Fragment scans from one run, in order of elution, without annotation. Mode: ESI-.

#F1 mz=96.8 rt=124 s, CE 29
# peak_mz,Abundance
52.8,25
96.6,999

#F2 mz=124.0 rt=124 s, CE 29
# peak_mz,Abundance
61.6,999
78.0,20
79.2,228
79.8,743
91.7,51
103.8,57
104.7,133
105.9,25
123.9,282

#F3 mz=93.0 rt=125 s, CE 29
# peak_mz,Abundance
92.0,88
92.8,999

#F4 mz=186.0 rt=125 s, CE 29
# peak_mz,Abundance
88.8,48
89.7,77
90.9,167
91.8,160
92.8,257
102.8,70
104.9,44
109.0,36
110.2,75
114.9,58
116.0,140
116.8,100
120.9,38
121.8,105
122.8,167
123.8,486
124.9,364
129.1,41
130.9,44
133.8,48
135.2,99
136.1,36
139.7,64
140.8,329
141.9,44
145.9,183
146.9,526
148.0,397
148.9,123
153.8,73
154.9,62
165.1,82
165.9,480
167.0,999
168.0,591
186.1,64

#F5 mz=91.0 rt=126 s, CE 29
# peak_mz,Abundance
77.0,1
90.8,999

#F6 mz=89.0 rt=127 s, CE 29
# peak_mz,Abundance
61.0,1
74.8,11
88.7,999

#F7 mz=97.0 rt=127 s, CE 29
# peak_mz,Abundance
52.8,24
78.9,1
96.7,999

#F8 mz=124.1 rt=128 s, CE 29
# peak_mz,Abundance
61.6,999
79.6,906
91.3,36
92.9,24
103.9,56
104.9,120
106.0,37
123.8,242

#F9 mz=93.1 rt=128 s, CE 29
# peak_mz,Abundance
61.9,1
92.7,999

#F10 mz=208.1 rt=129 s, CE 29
# peak_mz,Abundance
119.0,41
120.0,195
120.9,93
144.9,42
145.9,79
164.0,999
165.0,20
189.0,30
190.0,67
208.1,50

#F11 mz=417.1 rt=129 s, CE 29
# peak_mz,Abundance
208.0,999

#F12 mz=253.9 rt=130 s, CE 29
# peak_mz,Abundance
207.2,110
208.0,999
235.0,24

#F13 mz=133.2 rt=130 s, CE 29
# peak_mz,Abundance
114.8,73
132.8,999

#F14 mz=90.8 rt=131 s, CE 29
# peak_mz,Abundance
89.9,134
90.8,999

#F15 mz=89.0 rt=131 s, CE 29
# peak_mz,Abundance
76.0,1
88.7,999

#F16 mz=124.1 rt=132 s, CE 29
# peak_mz,Abundance
59.6,22
61.7,999
79.1,222
79.8,584
91.8,35
103.9,33
104.8,114
105.9,26
123.9,264

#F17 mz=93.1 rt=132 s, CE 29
# peak_mz,Abundance
62.0,1
72.9,3
92.8,999

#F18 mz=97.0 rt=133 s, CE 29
# peak_mz,Abundance
52.7,25
96.6,999

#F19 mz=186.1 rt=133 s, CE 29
# peak_mz,Abundance
71.7,27
72.9,41
73.8,29
89.7,40
90.8,188
91.8,230
92.8,211
110.7,41
114.7,40
115.9,146
116.9,104
117.7,35
121.8,121
122.8,137
123.8,397
124.9,261
126.0,33
127.8,51
129.0,46
134.9,90
135.9,47
137.0,44
140.9,316
142.0,75
143.0,56
145.6,143
146.9,555
147.8,480
148.9,172
153.8,30
155.0,128
165.9,317
166.9,999
167.9,441
169.0,61
186.0,101

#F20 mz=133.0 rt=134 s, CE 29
# peak_mz,Abundance
89.0,6
101.9,1
112.9,1
114.8,34
118.9,1
132.8,999

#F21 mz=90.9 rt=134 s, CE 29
# peak_mz,Abundance
71.0,3
71.9,2
90.7,999

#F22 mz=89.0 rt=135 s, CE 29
# peak_mz,Abundance
87.9,192
88.8,999

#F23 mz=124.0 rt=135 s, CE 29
# peak_mz,Abundance
59.9,23
61.7,999
78.8,90
79.6,698
103.8,63
104.9,165
106.0,20
124.0,276

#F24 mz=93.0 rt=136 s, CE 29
# peak_mz,Abundance
60.8,10
92.8,999

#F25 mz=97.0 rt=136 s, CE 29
# peak_mz,Abundance
52.7,29
96.8,999

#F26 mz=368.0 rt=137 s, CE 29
# peak_mz,Abundance
118.9,22
143.0,31
160.9,31
178.9,999
250.2,27
250.8,64
350.1,664

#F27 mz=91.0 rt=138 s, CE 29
# peak_mz,Abundance
71.9,1
73.0,1
90.8,999

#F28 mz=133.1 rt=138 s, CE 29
# peak_mz,Abundance
100.9,7
114.9,35
132.9,999

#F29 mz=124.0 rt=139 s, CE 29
# peak_mz,Abundance
59.8,55
61.7,999
79.6,774
92.7,22
104.4,123
105.0,100
123.8,232

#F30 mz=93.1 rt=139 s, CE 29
# peak_mz,Abundance
61.9,1
92.7,999

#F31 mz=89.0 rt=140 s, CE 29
# peak_mz,Abundance
75.9,1
88.8,999

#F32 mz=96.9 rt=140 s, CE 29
# peak_mz,Abundance
52.6,25
96.7,999

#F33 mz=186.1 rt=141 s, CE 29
# peak_mz,Abundance
60.0,32
88.8,41
89.7,72
90.9,117
91.8,265
92.9,343
93.9,39
102.9,30
103.9,29
110.2,72
112.2,58
115.9,96
116.9,176
121.8,181
122.9,178
123.9,598
125.0,458
126.8,31
127.7,62
128.9,36
134.9,158
135.9,70
137.0,27
140.9,376
141.7,33
143.0,74
145.7,103
146.9,351
147.9,368
148.8,142
155.0,165
165.7,351
167.0,999
167.8,527
169.0,67
186.0,90

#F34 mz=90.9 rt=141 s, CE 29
# peak_mz,Abundance
61.0,1
73.0,1
88.9,7
90.7,999

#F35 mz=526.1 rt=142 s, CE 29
# peak_mz,Abundance
390.2,42
406.2,47
408.2,999
465.6,21
466.2,101
508.1,33

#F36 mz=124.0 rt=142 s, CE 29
# peak_mz,Abundance
59.8,21
61.6,999
79.1,165
79.7,604
91.9,40
104.1,59
104.7,159
123.9,345

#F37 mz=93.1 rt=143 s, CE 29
# peak_mz,Abundance
59.9,2
61.9,1
71.9,1
92.8,999

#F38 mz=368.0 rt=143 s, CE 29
# peak_mz,Abundance
178.9,88
349.6,212
350.2,999

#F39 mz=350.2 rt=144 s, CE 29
# peak_mz,Abundance
113.0,125
118.8,155
124.8,20
130.9,69
143.0,215
149.0,31
160.8,179
170.0,95
178.9,999

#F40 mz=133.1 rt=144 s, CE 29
# peak_mz,Abundance
87.0,5
114.7,50
132.9,999

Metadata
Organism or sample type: Nicotiana tabacum
Strain: White Burley
Method: LC-MS negative ion mode, Thermo LTQ
Material: leaf
Title: M-CMV infected Nicotiana tabacum
